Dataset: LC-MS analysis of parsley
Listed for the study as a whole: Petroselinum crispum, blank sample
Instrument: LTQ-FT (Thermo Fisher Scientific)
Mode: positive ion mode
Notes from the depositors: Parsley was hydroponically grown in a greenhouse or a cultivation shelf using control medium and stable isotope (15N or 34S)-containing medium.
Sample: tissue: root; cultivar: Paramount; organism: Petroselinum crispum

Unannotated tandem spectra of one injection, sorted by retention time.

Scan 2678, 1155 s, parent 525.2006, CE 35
165.061	12
165.972	8
181.995	100
183.106	81
184.206	5
273.110	5
361.966	7
362.795	5
377.041	4
379.231	17
391.381	5
392.910	5
395.041	25
396.146	20
427.067	7
435.122	7
479.080	13
507.293	6

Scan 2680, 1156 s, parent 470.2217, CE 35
259.200	15
261.875	61
276.187	15
295.102	59
296.249	10
306.078	20
338.210	100
341.238	34
366.311	17
372.308	10
379.190	9
380.005	9
389.371	14
395.130	18
405.994	14
423.954	83
425.954	11
452.440	43

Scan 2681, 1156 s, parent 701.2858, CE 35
337.078	13
360.706	100
389.420	7
519.097	8
525.266	9
530.465	57
535.722	3
539.441	7
567.456	4
568.992	19
605.140	7
664.978	6

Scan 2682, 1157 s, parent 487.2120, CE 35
147.151	23
148.068	100
231.110	25
244.087	15
249.044	32
339.135	21
339.910	7
354.192	18
369.385	8
371.886	6
385.068	11
388.189	7
402.047	8
406.745	14
424.456	11
452.996	13
470.413	23
471.710	7

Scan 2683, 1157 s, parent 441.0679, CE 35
278.255	2
312.979	3
345.298	2
348.998	3
353.236	3
367.456	7
368.056	3
377.018	4
378.131	4
395.178	100
399.984	2
408.804	3
422.460	12
423.321	5

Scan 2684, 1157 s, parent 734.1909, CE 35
259.312	4
299.846	23
312.192	7
317.892	43
364.160	39
378.141	7
394.136	100
470.330	42
526.287	94
601.878	11
644.101	7
670.963	8

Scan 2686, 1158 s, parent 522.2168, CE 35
165.012	14
181.980	100
314.211	3

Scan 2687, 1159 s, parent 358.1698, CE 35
115.041	5
116.018	3
178.796	3
209.881	10
225.900	2
227.076	3
258.775	20
259.773	29
278.003	2
294.239	13
294.920	53
296.033	100
302.234	2
313.106	8
339.688	6
340.683	32
341.713	65

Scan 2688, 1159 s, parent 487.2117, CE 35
148.036	100
189.029	7
230.983	37
248.922	36
279.975	6
295.087	9
313.000	3
315.240	3
341.204	9
354.039	6
358.777	17
397.707	5
399.981	8
409.993	7
424.775	21
444.236	11
452.279	7
470.889	15

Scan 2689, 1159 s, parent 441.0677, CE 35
271.163	3
306.937	3
395.093	100
422.850	4
428.676	3

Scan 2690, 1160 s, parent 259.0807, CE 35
96.997	2
114.966	3
129.974	100
169.077	3
198.986	2
212.254	3
213.174	3
218.096	8
223.267	2
229.113	4
241.231	22
242.036	3

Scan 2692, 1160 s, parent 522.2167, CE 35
165.071	17
181.982	100
314.009	2

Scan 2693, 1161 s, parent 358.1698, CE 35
114.885	6
163.046	2
208.948	17
210.008	6
226.990	3
258.981	25
259.967	22
294.244	8
294.910	67
295.993	100
313.319	6
340.382	13
340.982	40
341.764	33

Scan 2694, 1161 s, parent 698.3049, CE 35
359.202	29
363.216	100
407.175	17
466.466	27
499.146	30
501.563	32
505.248	18
510.103	56
523.319	77
527.059	37
535.177	31
553.236	26
559.071	77
570.201	84
595.095	51
601.370	35
609.149	58
681.113	16

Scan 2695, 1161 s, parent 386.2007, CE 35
192.966	47
203.258	36
234.893	93
252.861	35
254.050	82
259.237	87
279.932	30
297.986	55
314.291	80
322.684	42
324.682	69
326.196	35
341.240	50
341.891	76
345.177	30
366.321	98
368.134	100
371.241	60

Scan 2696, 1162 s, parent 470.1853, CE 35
171.052	61
202.109	25
245.089	32
262.236	58
295.158	100
308.197	30
322.122	30
337.773	96
340.708	92
343.321	27
359.730	65
363.917	39
378.060	68
379.123	46
380.090	29
423.174	41
424.222	55
428.037	24

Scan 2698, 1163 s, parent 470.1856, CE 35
258.805	40
262.175	100
274.273	11
281.134	19
295.135	24
305.034	26
307.885	12
337.187	16
338.116	66
340.312	24
343.115	16
358.444	16
380.277	24
395.954	25
399.486	11
423.968	22
426.238	55
434.216	13

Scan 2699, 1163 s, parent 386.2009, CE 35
115.015	18
126.903	13
131.981	19
171.159	12
241.173	16
258.928	45
294.862	100
296.090	31
314.246	36
330.239	11
338.192	17
339.837	73
341.104	57
365.989	23
367.959	56
369.268	13
371.207	13
374.233	14

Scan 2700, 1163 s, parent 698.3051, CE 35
281.253	47
395.130	51
408.299	100
454.998	37
537.289	72
555.259	88
683.259	89

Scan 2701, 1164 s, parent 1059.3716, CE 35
593.478	34
925.733	100

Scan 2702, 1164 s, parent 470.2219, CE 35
236.786	12
262.141	22
262.905	9
264.151	6
271.697	10
290.034	6
309.140	15
323.001	10
335.114	9
338.073	19
338.979	10
359.276	13
365.115	16
367.376	6
368.030	8
377.881	12
425.157	100
453.094	29

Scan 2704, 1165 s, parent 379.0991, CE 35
152.982	4
203.230	3
231.193	6
243.208	3
247.063	68
265.089	2
280.926	5
289.086	3
301.171	4
305.237	100
307.138	8
333.047	12
334.136	12
335.207	3
343.358	5
346.183	7
350.135	2
361.211	52

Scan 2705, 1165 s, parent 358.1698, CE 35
126.978	4
162.877	6
179.852	9
198.057	7
258.921	6
259.852	7
271.207	7
276.910	9
288.874	22
294.197	21
295.178	9
296.043	16
297.032	11
316.179	5
323.963	16
324.936	100
342.140	39
342.916	58

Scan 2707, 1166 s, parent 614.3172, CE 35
358.151	39
375.172	23
388.254	11
391.681	30
406.292	10
482.391	25
484.969	51
523.415	100
524.228	92
540.309	23
550.127	57
568.040	24
596.091	42

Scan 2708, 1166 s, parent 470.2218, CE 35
163.059	54
245.111	93
260.960	69
262.233	100
293.107	88
301.007	67
330.127	42
338.183	50
339.094	58
342.065	45
366.239	53
367.158	69
379.050	55
381.108	66
425.007	100
427.218	69
430.127	55
453.101	86

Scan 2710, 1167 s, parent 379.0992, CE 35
128.941	19
200.949	6
247.051	100
248.773	6
264.257	10
275.032	5
289.251	7
295.987	5
305.268	63
311.337	23
331.224	18
333.173	7
334.227	10
335.229	11
343.026	8
347.077	5
360.248	8
361.303	35

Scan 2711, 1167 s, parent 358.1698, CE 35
127.000	6
162.930	4
179.994	4
197.976	5
260.110	4
271.036	8
276.747	5
288.283	3
289.032	12
294.236	19
295.162	8
295.988	17
296.966	10
306.842	10
324.816	100
337.074	4
341.748	21
342.916	62

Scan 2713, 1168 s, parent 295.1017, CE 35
96.982	39
114.923	100
127.032	7
132.968	44
145.020	70
175.067	23
205.024	13
214.152	17
220.171	8
223.107	7
228.244	19
241.055	43
248.985	21
250.099	10
258.973	92
267.070	5
271.202	17
277.058	95

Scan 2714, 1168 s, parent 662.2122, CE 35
258.942	10
287.097	48
302.312	9
305.038	77
323.109	39
388.715	15
395.129	33
415.306	12
433.109	28
451.050	40
469.224	7
479.007	100
492.985	7
496.774	16
515.700	19
608.966	14
626.377	14
643.970	8

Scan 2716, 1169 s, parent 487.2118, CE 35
147.040	100
223.192	12
270.974	2
276.969	6
317.123	13
324.900	3
337.128	11
352.981	6
360.288	5
375.165	3
380.926	4
396.460	3
397.088	35
398.964	2
442.830	6
469.310	4
478.138	6

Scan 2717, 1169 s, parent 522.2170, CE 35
165.057	15
181.965	100
183.018	8
184.098	6
272.867	3
353.878	8
362.061	2
395.096	14

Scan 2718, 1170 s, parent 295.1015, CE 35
96.987	41
114.894	84
127.064	13
132.996	30
145.051	43
163.023	6
169.068	11
174.925	16
190.098	8
205.050	22
214.146	10
216.938	12
223.032	10
241.023	54
249.132	30
250.087	15
259.016	100
277.020	77

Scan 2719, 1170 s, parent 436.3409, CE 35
149.058	5
271.201	2
289.352	4
307.273	3
320.917	2
340.223	3
348.012	2
360.092	4
390.093	14
391.132	100
418.149	4

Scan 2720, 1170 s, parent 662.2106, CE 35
223.179	16
258.826	17
269.188	20
287.018	85
305.024	100
341.121	13
432.687	14
440.047	17
450.964	50
463.090	17
478.716	97
479.346	31
497.118	17
572.967	14
588.603	25
590.836	32
626.902	32
644.490	19

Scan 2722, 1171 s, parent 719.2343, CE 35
378.791	20
395.497	41
541.037	100
570.942	63

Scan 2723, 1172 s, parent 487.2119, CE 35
147.082	100
231.945	4
239.129	4
279.292	4
296.994	7
313.345	3
325.223	9
336.882	4
341.158	4
352.965	12
365.293	3
396.905	44
414.858	4
420.450	3
471.072	3

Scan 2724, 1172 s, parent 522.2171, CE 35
148.032	4
165.000	17
165.921	12
181.981	100
183.071	75
315.228	4
342.983	3
345.088	10
353.092	9
363.992	3
390.904	12
394.013	25
477.709	2
505.141	3

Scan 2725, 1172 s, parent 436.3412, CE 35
148.925	4
279.090	2
289.003	3
307.019	6
390.412	29
391.111	100

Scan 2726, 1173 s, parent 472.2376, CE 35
258.084	8
264.053	100
264.873	18
302.321	33
326.360	6
331.261	11
341.239	13
368.013	25
369.071	70
371.408	20
381.113	35
383.153	10
395.051	27
396.035	14
419.100	7
427.213	85
454.423	22
455.511	12

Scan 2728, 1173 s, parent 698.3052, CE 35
394.076	13
402.319	13
447.119	18
552.202	30
563.759	53
629.897	41
651.585	51
652.873	100
680.023	67
683.446	16

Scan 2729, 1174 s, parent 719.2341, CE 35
379.069	100
395.123	100
396.339	58
520.046	68
527.184	69
587.303	18

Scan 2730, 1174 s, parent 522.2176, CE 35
164.950	16
166.083	13
182.010	100
183.111	61
272.193	4
343.056	4
344.141	6
345.051	5
353.262	13
364.112	5
365.269	5
391.027	4
393.963	19

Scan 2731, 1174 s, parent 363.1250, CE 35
152.913	25
231.080	100
233.929	30
272.343	46
273.102	75
275.241	33
281.048	93
281.847	58
291.296	29
296.221	19
307.312	29
314.981	26
316.246	28
317.142	32
333.163	47
344.165	30
345.127	46
353.323	21

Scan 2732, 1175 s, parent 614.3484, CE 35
353.192	100
355.413	32
368.211	17
432.029	49
443.716	92
480.213	68
482.252	11
484.906	46
567.798	79

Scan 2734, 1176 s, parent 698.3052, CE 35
221.250	16
369.062	24
506.033	15
521.295	100
522.196	95
535.972	66
546.084	31
580.093	49
600.016	68

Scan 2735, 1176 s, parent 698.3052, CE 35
224.914	6
359.312	9
360.185	100
478.212	7
518.277	15
520.857	6
530.307	58
683.462	21

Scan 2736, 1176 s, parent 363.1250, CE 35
192.197	10
200.042	19
231.236	36
233.844	13
251.042	10
259.804	10
262.010	11
273.086	100
274.143	15
275.068	20
285.241	9
291.221	17
315.210	32
325.702	12
326.914	60
333.158	69
345.171	55
354.237	13

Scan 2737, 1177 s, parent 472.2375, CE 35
173.846	7
208.863	18
264.164	72
264.879	80
292.870	8
311.036	16
337.165	13
368.885	72
401.019	7
418.492	19
424.435	29
425.667	11
426.766	100
427.406	10
437.331	41
447.045	24
455.278	21
465.397	57

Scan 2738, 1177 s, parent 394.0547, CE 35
318.081	4
348.111	4
364.069	100

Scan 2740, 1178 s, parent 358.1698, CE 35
114.921	7
150.001	2
163.003	3
179.035	3
208.980	12
226.127	3
241.038	2
258.250	7
258.858	30
294.213	17
294.966	100
339.069	2
340.058	10
340.808	42

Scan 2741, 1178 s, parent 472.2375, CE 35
136.066	2
174.068	24
256.139	6
264.042	100
279.124	6
293.689	3
295.043	27
302.139	7
325.405	10
339.091	8
340.043	5
360.313	9
368.098	39
369.000	6
371.104	7
388.821	3
453.303	5
454.397	4

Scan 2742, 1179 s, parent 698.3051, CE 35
341.311	3
360.351	10
364.942	5
376.170	16
511.602	23
530.260	100
532.091	9
538.118	12
571.449	33
641.168	5

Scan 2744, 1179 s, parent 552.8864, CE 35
327.190	56
348.407	39
397.063	100
404.989	47
420.125	26
423.935	52
479.313	36
509.214	11
534.236	23
535.024	63

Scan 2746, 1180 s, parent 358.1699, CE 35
114.991	7
132.920	2
150.008	3
162.978	2
178.966	4
209.027	13
225.993	3
241.053	2
257.823	5
258.863	39
294.327	28
295.040	100
339.688	5
340.680	54

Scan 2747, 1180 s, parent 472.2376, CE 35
174.080	4
185.135	2
258.900	12
264.093	100
278.233	4
294.960	26
309.153	4
309.898	3
339.672	14
359.343	3
367.930	7
397.702	2
407.975	4
410.386	3
424.008	3
425.264	6
426.250	4
453.983	11

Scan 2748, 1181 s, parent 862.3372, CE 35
681.985	100
754.175	25
826.329	28

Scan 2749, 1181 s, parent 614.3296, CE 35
272.101	45
398.801	34
443.789	100
455.163	19
480.434	28
522.048	41
568.347	13
579.305	27
584.198	53

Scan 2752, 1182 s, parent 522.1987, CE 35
165.054	19
182.121	100
314.246	5
325.071	17
342.352	8
343.043	11
504.037	4
504.937	4

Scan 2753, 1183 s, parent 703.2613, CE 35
223.043	100
381.107	66
480.783	46
631.831	67
683.389	45

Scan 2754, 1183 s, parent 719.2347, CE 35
395.261	37
528.051	62
676.289	100
